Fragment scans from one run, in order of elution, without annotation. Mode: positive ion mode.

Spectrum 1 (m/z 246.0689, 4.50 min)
91.0583  6
119.0914  4
151.1165  4
166.0681  4
167.0777  5
182.0661  9
184.0815  4
185.0345  4
194.0620  11
201.0438  6
212.0740  6
228.0512  100
229.0552  11
230.0497  6

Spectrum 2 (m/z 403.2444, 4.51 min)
331.2122  100
332.2155  17
333.2170  2

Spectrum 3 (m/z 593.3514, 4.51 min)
343.1685  100
344.1745  64
345.1806  18
346.1840  2
466.2357  6
467.2430  6
468.2509  13
469.2581  11
470.2666  16
471.2703  4
591.3199  19

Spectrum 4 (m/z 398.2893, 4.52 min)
72.0861  4
81.0751  4
95.0920  3
103.0808  20
104.0831  3
109.1080  4
119.0901  3
121.0693  3
121.1081  4
131.0748  100
132.0788  6
133.1064  5
135.0856  3
145.1061  4
147.0833  3
159.1201  3
175.1338  4
231.1458  3
273.1923  6
331.2125  80
344.2604  3
346.2812  3
361.2924  3
362.2827  4
364.2909  6
381.3120  7
382.3147  3
396.2489  9

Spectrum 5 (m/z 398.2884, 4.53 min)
59.0548  4
72.0870  4
79.0592  3
85.0336  3
85.0719  5
93.0752  3
103.0810  31
107.0893  4
109.1057  3
119.0905  7
126.0270  3
131.0750  98
132.0792  7
133.1052  4
137.1005  4
145.1059  5
157.1046  3
159.1221  4
187.1546  3
203.1093  3
251.1880  3
259.1269  4
273.1720  4
331.2117  100
361.2859  4
364.2884  3
379.2997  5
396.2487  5

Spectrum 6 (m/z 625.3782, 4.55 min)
299.1431  8
301.1565  8
303.1744  4
343.1679  7
344.1738  15
345.1757  5
359.1646  4
373.1772  38
374.1818  28
375.1844  5
464.2192  6
465.2222  19
466.2347  100
467.2400  45
468.2495  53
469.2544  14
497.2477  3
498.2636  7
499.2679  14
500.2728  6
540.0048  5
590.3080  15
591.3167  35
592.3201  11
593.3340  23
594.3364  10
622.0301  41
623.0328  10

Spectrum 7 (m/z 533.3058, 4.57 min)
85.0344  16
109.1064  11
121.1052  11
126.0266  55
135.1202  8
145.1050  15
147.1204  13
149.0995  9
162.1161  11
163.1156  8
180.1085  9
211.1535  11
229.1625  13
247.1722  33
248.1762  9
337.2532  8
349.1996  10
372.1873  12
406.1557  18
407.2946  17
408.2779  100
409.2801  36
429.2338  8
465.2602  11
483.3612  16
501.3684  12
531.2856  8
531.3226  11

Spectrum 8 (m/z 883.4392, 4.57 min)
137.0636  7
201.0585  3
250.1468  10
267.1736  7
291.0688  3
298.1106  9
315.1371  23
316.1393  4
323.0945  62
324.0979  12
345.1488  9
346.1501  3
347.1626  4
422.1615  18
423.1651  5
437.1745  8
439.1875  60
440.1908  15
470.2312  8
471.2325  3
493.1973  12
494.1996  5
589.2565  16
590.2588  7
615.2352  9
617.2507  100
618.2542  44
619.2571  10

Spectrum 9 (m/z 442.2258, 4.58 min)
72.0857  8
86.1018  8
95.0901  9
105.0750  10
119.0913  9
121.0696  7
130.0914  10
131.0789  16
137.0644  100
138.0677  12
145.0330  9
145.1046  7
147.1191  10
149.1014  8
149.1358  7
151.0417  9
161.1368  7
177.0589  26
179.0738  9
180.1063  8
201.0588  9
250.1477  40
267.1743  16
323.0943  31
371.2598  9
375.2393  15
422.1664  10
439.1893  16

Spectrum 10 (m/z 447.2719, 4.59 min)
107.0906  4
109.1067  3
110.0748  3
124.0806  3
131.0912  2
133.0352  3
133.1058  2
134.0325  4
135.1218  3
136.0678  3
137.0637  2
140.1122  2
145.1062  4
150.0626  2
156.0811  3
157.1049  3
159.1203  5
185.1350  2
223.1347  2
253.1981  5
271.2077  2
293.2133  2
351.1895  2
375.2375  100
376.2414  19
377.2485  3
395.2941  2
445.2582  2

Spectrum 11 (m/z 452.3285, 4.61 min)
110.0763  100
133.1050  16
145.1053  37
147.1203  22
156.0817  73
159.1224  28
161.1383  16
173.1344  19
185.1376  19
187.1533  16
199.1541  18
213.1664  18
215.1831  18
227.1829  17
253.1976  31
271.2088  23
281.2308  16
327.1373  19
339.2641  16
377.2429  17
379.3019  22
397.3123  42
398.3143  17
406.3092  52
407.3126  23
415.3243  30
449.2638  21
450.2959  25

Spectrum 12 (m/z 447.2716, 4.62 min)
81.0753  3
110.0763  2
121.1066  2
123.1211  2
124.0805  2
133.1071  2
135.1213  2
136.0658  2
137.0637  2
145.1073  2
157.1048  2
159.1214  2
171.1224  3
199.1511  2
213.1684  2
253.1990  4
271.2105  5
301.1568  2
302.1671  5
351.1859  2
371.1630  2
375.2376  100
376.2412  21
377.2419  2
387.1985  2
397.3141  2
445.2613  2

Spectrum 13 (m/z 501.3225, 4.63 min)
86.1014  8
98.1018  26
110.0749  2
116.0756  20
120.0873  3
132.0850  14
134.1011  17
135.1042  2
145.1058  3
147.0480  3
180.1093  5
187.1508  3
217.1736  48
218.1775  10
229.1580  12
230.1626  2
245.1690  100
246.1717  16
273.1631  55
274.1656  10
345.1485  18
346.1539  4
363.1572  8
462.2693  3
498.3161  5
499.2039  3
499.3230  3

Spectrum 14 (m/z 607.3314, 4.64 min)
124.0806  7
180.1061  100
181.1097  12
182.0855  4
257.1677  3
303.1738  56
304.1768  11
315.1367  5
317.1525  7
482.2305  5

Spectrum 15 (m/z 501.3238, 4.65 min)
86.1022  13
98.1015  26
110.0748  9
116.0759  23
126.0244  12
132.0874  12
134.1012  15
145.1072  10
156.0808  11
157.1065  11
180.1064  17
217.1726  49
218.1755  12
227.1457  10
228.0518  12
245.1688  100
256.0468  10
273.1640  56
317.0685  28
318.0769  10
337.2534  10
345.1524  9
371.2579  10
462.2669  10
463.2676  11
498.3209  15
498.3554  12
499.3213  10

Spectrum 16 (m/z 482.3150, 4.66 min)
95.0913  11
110.0760  53
121.1059  14
126.0259  32
131.0755  15
133.1074  13
135.1210  15
145.1046  15
147.1216  19
156.0809  100
157.0829  12
159.1208  11
161.1366  17
175.1531  15
180.1053  13
201.1678  29
208.0690  18
215.1826  22
321.2600  11
331.1650  18
339.2703  22
355.1266  11
358.1550  42
359.1617  96
360.1702  14
464.2868  32
465.2893  11
480.3074  22

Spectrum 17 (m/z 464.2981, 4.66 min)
86.1015  13
105.0746  9
107.0904  11
119.0886  11
126.0292  19
133.1055  13
135.1196  11
137.0652  10
145.1038  12
147.1219  10
152.0607  10
159.1206  14
161.1371  13
173.1350  13
180.1067  10
201.1690  17
208.0661  9
209.1347  8
225.1650  24
251.1806  9
271.2068  9
331.2094  29
339.2722  8
389.2172  89
390.2206  30
418.2777  9
461.2386  100
462.2408  38

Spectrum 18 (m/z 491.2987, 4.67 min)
133.1039  3
145.1061  2
149.1023  4
180.1052  2
351.1873  4
369.1942  2
419.2632  100
420.2655  25
421.2694  3
489.3155  3

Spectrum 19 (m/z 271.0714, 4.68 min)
79.0599  9
91.0602  25
105.0763  9
119.0541  28
121.0322  14
126.0275  11
133.0663  10
141.0733  14
145.0308  20
145.1034  13
147.1206  9
149.0270  17
150.0330  12
153.0231  100
154.0891  12
157.1058  11
159.0513  12
169.0689  32
185.0680  11
187.0812  16
197.0637  40
215.0741  99
216.0773  15
225.0552  11
243.0698  99
244.0756  12
251.1612  10
253.0537  37

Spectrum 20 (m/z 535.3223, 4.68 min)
85.0343  11
107.0906  4
119.0908  3
121.1059  8
126.0267  40
133.1053  6
135.1214  6
137.1008  7
144.1063  15
147.1207  6
149.0998  4
151.1166  4
153.0956  3
162.1170  4
203.1839  5
213.1662  6
221.1938  3
231.1765  8
249.1883  43
250.1931  6
333.2063  4
351.2183  7
356.1916  3
374.2026  7
409.3093  17
410.2932  100
411.2963  30
412.2984  4

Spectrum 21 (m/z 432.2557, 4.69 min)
95.0912  11
107.0903  14
109.1063  16
119.0910  9
133.1059  10
137.0644  21
145.1059  22
146.0312  11
147.1218  15
159.1202  14
160.0465  13
162.1168  12
165.0959  15
173.1363  12
185.1368  10
211.1504  9
213.1671  9
228.0517  100
229.0586  96
230.0635  11
240.1080  13
253.1972  11
258.1185  10
276.1298  9
308.1542  24
413.3047  15
414.2354  9
415.3194  9

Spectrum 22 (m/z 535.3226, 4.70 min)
85.0338  14
107.0905  5
119.0907  4
121.1056  12
126.0267  45
131.0897  4
133.1058  8
135.1216  6
137.1013  6
144.1062  17
147.1212  9
149.1005  4
162.1167  5
203.1839  4
213.1682  9
221.1947  6
231.1781  9
249.1886  42
250.1918  8
333.2086  5
351.2189  6
356.1911  5
374.2025  9
409.3095  16
410.2925  100
411.2964  29
412.2990  4
463.2910  8

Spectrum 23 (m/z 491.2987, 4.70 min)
109.1065  6
119.0896  4
137.0635  6
146.0651  7
149.0994  10
159.1206  7
180.1063  46
190.0533  6
204.0696  39
205.0735  4
245.1567  7
253.1993  4
258.1915  6
267.1784  5
287.1665  10
304.1920  6
323.1407  7
351.1873  4
367.1312  58
368.1377  30
369.1463  32
370.1515  6
377.2890  7
395.2952  4
419.2635  100
420.2676  27
421.2655  4
433.2791  6

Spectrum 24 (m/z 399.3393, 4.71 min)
85.0335  16
95.0899  9
103.0601  12
109.1060  8
119.0904  15
131.0535  46
133.1065  14
137.0641  8
137.1008  13
145.1057  9
147.1226  19
159.1225  13
161.1360  12
171.1202  9
175.1523  17
185.1354  13
199.1501  8
202.1267  15
203.1448  11
213.1666  8
219.1554  10
221.1575  19
228.0508  100
272.1293  70
273.2261  14
331.2140  9
381.3170  20
397.2541  13

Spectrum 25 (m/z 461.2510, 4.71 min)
84.0851  3
116.0749  3
119.0907  3
126.0275  4
130.0546  5
133.0705  3
135.1222  5
137.0650  3
144.1059  5
145.1059  4
147.1197  3
148.0082  2
149.1354  4
159.1218  3
180.1041  4
208.0661  4
228.0509  7
256.0452  3
271.2062  3
331.1761  5
331.2115  13
332.2143  4
334.1331  6
389.2169  100
390.2177  18
403.2345  8
458.3428  3
459.2340  3

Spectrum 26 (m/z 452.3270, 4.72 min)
95.0917  26
107.0894  18
109.1057  24
110.0766  49
119.0904  29
121.1067  17
133.1069  27
145.1057  24
147.1219  47
156.0815  100
157.1058  16
159.1218  40
161.1397  24
173.1369  23
177.0592  21
199.1538  24
213.1685  33
227.1836  19
247.1738  23
253.1969  23
255.2149  18
261.1882  24
271.2092  23
311.1302  22
349.1718  54
355.2652  49
397.3144  17
406.3087  40

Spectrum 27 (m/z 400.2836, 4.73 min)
85.0348  66
93.0754  11
95.0896  15
105.0756  13
107.0905  18
109.1056  14
111.0860  13
117.0752  9
119.0894  34
121.1057  13
123.0847  20
131.0543  41
132.0573  14
133.1062  12
137.1007  31
144.1056  23
147.1196  10
159.1221  13
161.1365  17
175.1533  32
185.1374  49
203.1463  44
221.1571  76
228.0514  100
256.0467  9
272.1314  19
273.1327  11
331.2120  21

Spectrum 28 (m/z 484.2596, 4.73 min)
110.0749  4
126.0265  6
145.1060  4
147.1212  4
152.0752  9
156.0811  5
161.1382  4
166.0902  11
180.1053  9
201.1668  6
215.1837  4
229.1624  4
259.1729  4
271.1476  9
299.1413  9
330.1613  4
331.1680  34
332.1709  8
335.2407  7
353.2512  28
354.2554  4
358.1540  12
359.1631  100
360.1661  27
371.2612  73
372.2641  11
464.2860  8
482.3261  6

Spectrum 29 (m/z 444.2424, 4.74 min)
107.0903  11
109.1067  8
119.0900  8
121.1051  7
135.1216  18
137.0645  100
138.0665  10
138.0954  6
145.1064  10
147.1233  9
151.1143  6
159.1208  9
175.1172  7
176.0530  7
187.1529  6
243.2143  46
244.2134  9
250.1477  15
251.1805  10
253.1966  6
267.1730  14
271.2104  11
319.0603  10
323.0944  8
351.0894  37
375.2379  7
426.2544  8
442.2262  7

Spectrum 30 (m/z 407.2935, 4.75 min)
105.0751  14
107.0901  24
119.0903  15
145.1057  36
147.1215  27
157.1057  26
159.1213  22
161.1370  17
171.1215  22
185.1364  19
197.1369  21
199.1524  45
209.1357  21
211.1525  16
213.1679  83
227.1470  34
231.1782  29
243.1408  16
245.1573  29
259.1727  22
307.2450  27
309.2243  16
325.2556  59
335.2392  25
343.2653  15
353.2504  100
354.2534  26
371.2605  78

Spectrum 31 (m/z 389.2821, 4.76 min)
93.0756  25
95.0909  25
107.0906  33
119.0903  27
121.1068  25
131.0905  25
133.1053  25
143.0905  24
145.1048  58
147.1217  33
157.1043  30
159.1218  55
161.1362  28
171.1199  21
173.1380  28
183.1214  28
185.1381  31
197.1356  23
199.1518  28
211.1523  31
227.1479  30
245.1560  24
259.1711  27
335.2375  25
353.2508  74
354.2518  34
371.2610  100
372.2661  28

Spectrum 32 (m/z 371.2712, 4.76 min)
95.0917  30
107.0904  41
119.0912  35
121.1055  19
131.0912  23
133.1057  46
135.1224  21
143.0913  18
145.1062  40
147.1207  33
157.1059  58
159.1217  65
171.1210  25
173.1369  23
183.1203  33
185.1370  51
197.1357  36
211.1526  36
213.1660  26
225.1687  18
228.0517  34
252.1910  30
253.1952  24
259.1716  24
335.2391  23
353.2490  100
354.2581  23
355.2666  24

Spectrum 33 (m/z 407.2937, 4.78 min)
107.0906  20
121.1052  20
133.1051  23
143.0908  18
145.1062  51
147.1214  31
157.1050  30
161.1369  27
171.1205  23
175.1153  20
185.1344  28
197.1357  24
199.1517  46
209.1344  32
211.1516  20
213.1670  62
223.1535  19
227.1473  33
245.1580  25
259.1718  22
307.2445  21
325.2561  53
335.2398  32
353.2512  100
354.2542  23
369.2424  18
371.2632  67
372.2655  20

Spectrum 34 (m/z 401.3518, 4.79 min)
72.0873  21
81.0753  15
93.0756  13
95.0911  18
107.0908  13
109.1062  20
119.0906  12
121.1047  15
133.1059  18
135.1204  11
145.1076  13
147.1204  10
159.1221  9
226.1819  12
228.0517  35
241.2001  10
242.1777  14
249.2249  11
267.2341  20
348.2926  53
349.2920  11
365.3167  32
366.3044  100
367.3085  25
369.2448  14
383.3291  74
384.3181  40
385.3163  17

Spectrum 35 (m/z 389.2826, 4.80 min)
105.0747  13
107.0901  21
119.0909  19
131.0901  18
133.1055  23
135.1217  13
145.1051  24
147.1217  21
157.1059  19
159.1215  32
161.1374  14
177.1327  14
185.1364  14
195.1410  14
197.1355  20
199.1527  27
209.1355  14
211.1518  18
213.1661  13
227.1465  28
245.1573  16
259.1742  20
261.1877  19
335.2392  39
353.2499  100
354.2563  18
371.2602  83
372.2655  19

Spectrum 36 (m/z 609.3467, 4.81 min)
124.0806  6
164.0754  4
180.1062  100
181.1096  12
182.0854  7
287.1438  4
303.1740  35
304.1765  7
317.1538  3
484.2463  9
485.2516  3
569.2474  2

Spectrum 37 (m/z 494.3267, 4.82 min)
136.0800  23
147.1227  19
149.0988  24
151.1169  14
157.0711  19
157.1054  17
165.0597  16
176.0750  13
180.1055  67
204.0689  100
205.0753  15
213.1676  18
245.1550  13
287.1705  14
312.1990  82
313.1891  44
330.2103  48
331.0853  55
331.2102  18
367.1319  56
368.1374  31
369.1468  15
376.2142  21
394.2789  14
395.2637  14
397.2743  77
398.2794  17
412.2852  17

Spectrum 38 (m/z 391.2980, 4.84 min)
105.0757  11
107.0904  19
109.1054  12
119.0906  13
121.1059  15
131.0903  10
133.1060  21
135.1210  14
145.1059  20
147.1217  29
149.1360  10
157.1054  10
159.1212  34
161.1375  22
173.1364  11
175.1517  10
185.1368  11
193.1264  10
199.1521  15
211.1512  9
213.1673  20
247.1728  8
337.2564  20
353.2495  12
355.2662  100
356.2682  21
371.2584  8
373.2769  10

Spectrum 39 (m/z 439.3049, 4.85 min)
85.0340  51
103.0808  7
117.0950  4
123.0489  100
124.0519  7
131.0746  36
132.0809  3
137.0640  8
144.1057  14
149.0636  7
149.1360  3
151.0806  4
163.0804  12
177.0951  5
249.1884  26
250.1917  4
254.2027  3
277.1827  90
278.1846  15
295.1940  6
301.1894  3
315.1649  3
315.1983  3
379.2137  19
380.2164  6
382.3189  4
419.2430  6
437.2582  6

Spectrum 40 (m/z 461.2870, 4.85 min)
389.2534  100
390.2563  23
391.2611  3

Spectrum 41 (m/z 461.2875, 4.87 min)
389.2536  100
390.2568  21
391.2585  3

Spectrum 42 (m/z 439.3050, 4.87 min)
85.0346  22
85.0707  3
103.0804  28
117.0970  6
119.0902  3
123.0489  34
124.0528  4
131.0751  100
132.0784  9
133.1075  3
137.0636  8
144.0482  4
144.1058  4
145.1074  3
149.0641  4
163.0797  6
175.1382  3
189.1165  4
231.1168  6
249.1865  8
254.2041  3
277.1839  36
278.1902  6
379.2150  5
382.3203  7
400.3304  3
419.2451  5
437.2531  4

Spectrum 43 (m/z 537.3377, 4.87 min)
85.0345  26
95.0905  6
126.0271  38
132.1077  8
135.1206  5
144.1072  15
162.0605  6
162.1163  6
173.1376  5
177.0594  5
205.1986  8
223.2083  12
268.2302  6
283.1653  6
287.2248  22
288.2268  6
325.2369  11
353.2353  6
355.2666  6
358.2091  13
376.2152  13
382.3206  12
400.3301  6
411.3242  18
412.3094  100
413.3128  26
414.3138  5
535.3124  11

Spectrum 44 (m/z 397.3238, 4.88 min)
95.0910  16
109.1063  42
119.0892  15
133.1079  18
135.1223  15
145.0327  49
145.1056  34
147.1209  28
151.0814  17
157.1055  30
159.1209  43
161.1373  17
171.1216  22
177.0591  100
183.1197  19
187.1516  17
197.1390  17
202.1262  15
213.1659  24
219.1530  16
252.1902  18
253.2014  28
255.1788  14
271.2099  30
285.2245  19
332.2231  16
379.3011  63
380.3069  19

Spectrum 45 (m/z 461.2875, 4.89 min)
389.2538  100
390.2571  22
391.2589  3

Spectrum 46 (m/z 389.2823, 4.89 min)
95.0909  12
107.0904  13
119.0904  13
121.1063  12
123.0854  13
133.1058  15
145.1058  21
147.1207  17
157.1057  14
159.1219  28
171.1209  14
173.1364  14
175.1163  11
185.1367  14
197.1364  13
199.1516  18
211.1513  14
227.1465  25
229.1618  18
245.1566  15
259.1728  13
261.1878  12
317.2278  15
335.2392  49
353.2503  100
354.2551  20
371.2599  57
372.2627  12

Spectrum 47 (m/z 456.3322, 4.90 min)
103.0807  11
117.0969  2
131.0748  47
132.0796  4
180.1070  7
189.1198  2
331.2095  2
351.1867  4
369.1970  3
389.2535  100
454.3304  3

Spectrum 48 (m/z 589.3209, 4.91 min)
299.1418  22
300.1449  4
301.1563  4
333.1857  4
343.1686  4
344.1776  2
346.1942  7
348.2094  16
349.2125  4
392.1997  10
393.2038  3
404.1975  2
405.2069  5
406.2144  14
407.2173  4
421.2386  18
422.2415  5
447.2204  6
448.2212  3
462.2053  6
463.2111  5
464.2199  85
465.2264  77
466.2349  100
467.2392  23
468.2407  3

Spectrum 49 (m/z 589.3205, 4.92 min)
299.1419  27
300.1453  5
301.1575  4
333.1869  4
343.1682  4
346.1953  7
348.2096  14
349.2122  3
392.1993  9
393.2023  2
405.2069  5
406.2141  13
407.2176  4
421.2382  14
422.2417  4
447.2188  5
448.2215  2
462.2044  3
464.2200  65
465.2264  58
466.2347  100
467.2381  23
468.2432  3

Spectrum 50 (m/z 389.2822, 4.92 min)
105.0749  18
107.0901  26
119.0903  25
121.1057  16
133.1057  41
145.1058  25
147.1216  62
157.1068  14
159.1212  37
161.1369  47
173.1369  13
175.1515  14
185.1367  15
193.1258  14
199.1519  14
207.1423  34
211.1517  22
213.1678  24
231.1780  17
245.1569  15
247.1729  24
261.1879  30
335.2405  15
353.2502  30
355.2657  100
356.2700  16
371.2619  20
373.2768  22

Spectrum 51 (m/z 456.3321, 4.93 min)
95.0923  2
103.0813  8
104.0843  2
105.0745  3
107.0904  4
109.1071  2
117.0969  3
124.0833  2
131.0751  35
135.1207  3
145.1067  3
149.1022  2
175.1215  6
180.1068  9
181.1095  2
189.1153  3
197.1368  3
282.1753  5
291.0852  3
303.1762  2
309.0905  4
327.0979  2
351.1907  4
353.2828  2
369.1956  4
389.2532  100
453.3404  3
454.3218  3

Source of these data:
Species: Mus musculus
MS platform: impact
Time: day 35 post-infection
Method: LC-MS C18 positive ESI, maXis Impact
Latitude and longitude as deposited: 32.84 N, 117.26 W
Treatment: Trypanosoma cruzi infection (CL+Luc)
Material: feces
Health: Chagas disease (infected)
Extract: 50% methanol
Infection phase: post
Tags: Chagas, fecal, Trypanosoma cruzi
